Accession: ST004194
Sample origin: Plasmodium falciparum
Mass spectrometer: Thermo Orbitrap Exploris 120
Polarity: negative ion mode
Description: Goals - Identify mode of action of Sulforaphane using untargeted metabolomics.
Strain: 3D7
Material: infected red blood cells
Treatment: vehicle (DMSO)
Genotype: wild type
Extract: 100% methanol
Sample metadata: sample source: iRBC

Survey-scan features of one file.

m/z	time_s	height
686.476	161	6.7e4
299.149	161	6.7e4
869.575	162	4.2e5
297.153	162	4.2e5
841.543	162	3.3e5
713.496	162	2.0e5
283.256	162	2.0e5
278.221	162	1.7e5
310.174	162	1.6e5
894.587	162	1.4e5
313.078	162	1.2e5
510.292	162	1.1e5
293.212	162	1.1e5
765.509	162	9.3e4
270.252	163	2.5e5
200.174	163	2.4e5
295.264	163	1.8e5
309.280	163	1.4e5
830.555	163	1.3e5
195.139	163	1.2e5
327.290	163	1.1e5
337.205	163	9.4e4
571.368	163	6.7e4
227.165	163	6.6e4
239.129	164	3.7e5
484.276	164	1.8e5
616.472	164	1.2e5
319.230	164	1.0e5
306.252	164	8.9e4
781.544	164	6.5e4
226.108	164	6.4e4
277.217	164	7.8e5
714.508	164	7.7e5
249.150	164	3.4e5
870.586	164	3.0e5
317.139	164	3.0e5
802.560	164	1.2e5
872.600	164	9.2e4
265.157	164	8.6e4
789.512	164	7.1e4
